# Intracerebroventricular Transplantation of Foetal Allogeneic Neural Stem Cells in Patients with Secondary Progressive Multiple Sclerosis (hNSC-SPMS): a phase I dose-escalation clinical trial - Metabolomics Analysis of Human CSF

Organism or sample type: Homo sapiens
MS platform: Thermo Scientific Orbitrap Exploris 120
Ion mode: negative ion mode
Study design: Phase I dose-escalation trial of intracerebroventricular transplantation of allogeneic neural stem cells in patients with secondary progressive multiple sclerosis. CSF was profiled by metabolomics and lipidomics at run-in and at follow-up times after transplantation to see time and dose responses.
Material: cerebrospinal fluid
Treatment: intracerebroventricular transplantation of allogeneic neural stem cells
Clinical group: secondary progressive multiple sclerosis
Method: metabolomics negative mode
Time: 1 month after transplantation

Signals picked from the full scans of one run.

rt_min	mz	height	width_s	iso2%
2.24	629.2133	1.2e5	2	-
2.24	368.2653	1.1e5	2	-
2.24	348.2033	1.0e5	3	-
2.24	236.0964	6.8e4	1	-
2.25	183.1390	4.1e5	1	-
2.25	449.0608	4.1e5	2	-
2.25	435.0455	3.1e5	1	-
2.25	379.2160	5.2e5	2	-
2.25	454.2741	3.7e5	9	-
2.26	167.0377	1.4e6	2	-
2.26	317.0551	1.1e6	1	-
2.26	301.0410	6.8e5	1	-
2.26	173.0252	4.4e5	1	-
2.26	742.5398	4.0e5	2	-
2.26	387.0973	2.5e5	2	-
2.26	225.0617	2.3e5	2	-
2.26	714.5071	2.3e5	2	-
2.26	243.1966	6.3e5	1	-
2.26	433.0298	4.2e5	2	-
2.26	302.9850	3.6e5	2	-
2.26	511.0801	3.3e5	2	-
2.26	120.0316	3.1e5	8	-
2.26	740.5237	2.8e5	3	-
2.27	838.5605	4.6e5	5	-
2.27	931.1306	3.6e5	8	-
2.27	748.5285	3.6e5	4	-
2.27	528.0703	2.7e5	2	-
2.27	750.5444	5.1e5	3	-
2.27	593.3725	5.0e5	9	-
2.27	716.5245	4.2e5	2	-
2.28	125.8994	2.3e5	3	-
2.28	226.9869	6.8e5	1	-
2.28	345.0319	5.9e5	1	-
2.28	495.0486	3.4e5	2	-
2.28	747.5654	1.4e5	2	-
2.28	479.1082	1.0e6	1	-
2.28	743.1391	9.7e5	1	-
2.28	509.0095	9.0e5	1	-
2.28	788.5448	8.7e5	6	-
2.28	581.1039	8.7e5	2	27
2.28	439.0748	8.3e5	1	-
2.28	503.0689	6.3e5	1	-
2.28	810.5293	5.4e5	5	-
2.28	629.1443	4.2e5	3	-
2.28	594.1230	4.1e5	3	-
2.28	943.1848	3.8e5	4	-
2.28	312.1722	3.5e5	2	-
2.28	953.1220	3.1e5	2	65
2.28	107.9233	2.7e5	2	-
2.28	874.4901	2.5e5	6	-
2.28	465.0558	2.4e5	3	-
2.28	842.5917	2.4e5	1	-
2.28	465.3074	2.3e5	7	-
2.28	766.5384	1.8e5	2	-
2.28	391.2887	1.8e5	3	-
2.28	791.5428	1.8e5	2	-
2.28	717.5271	1.2e5	6	-
2.28	272.2312	9.1e4	2	-
2.29	595.1017	4.7e5	2	-
2.29	701.5129	4.2e5	8	-
2.29	716.1262	3.5e5	4	-
2.29	464.0591	3.1e5	3	-
2.29	403.2886	2.7e5	7	-
2.29	902.5219	2.0e5	3	-
2.29	804.1066	2.0e5	5	-
2.29	749.5322	2.0e5	2	-
2.29	747.1166	1.9e5	2	-
2.29	745.1183	1.9e5	3	-
2.29	366.1657	1.8e5	2	-
2.29	381.1954	1.1e5	7	-
2.29	311.0630	2.9e5	2	-
2.29	301.0059	2.8e5	2	-
2.29	786.5288	2.0e5	3	-
2.29	393.1047	1.9e5	4	-
2.29	462.1159	1.2e5	3	-
2.30	317.0723	8.0e5	1	-
2.30	357.0138	6.9e5	1	-
2.30	167.0201	4.8e5	1	-
2.30	242.0385	4.4e5	1	-
2.30	269.0339	4.1e5	1	-
2.30	363.0778	3.8e5	1	-
2.30	282.9952	3.6e5	2	-
2.30	243.0357	2.8e5	3	-
2.30	391.0193	2.1e5	3	-
2.30	630.1455	1.1e5	2	-
2.30	463.0954	1.4e6	1	16
2.30	387.0972	1.3e6	1	-
2.30	463.0589	1.2e6	3	-
2.30	519.1037	1.1e6	1	-
2.30	595.1197	1.1e6	3	21
2.30	593.1223	9.0e5	3	-
2.30	729.1417	8.4e5	3	42
2.30	619.2834	5.9e5	1	-
2.30	526.0909	4.7e5	1	-
2.30	149.0096	4.5e5	2	-
2.30	468.2898	4.3e5	16	-
2.30	706.0975	3.9e5	2	-
2.30	945.1830	3.7e5	4	-
2.30	326.1878	2.8e5	2	-
2.30	944.1848	2.6e5	3	-
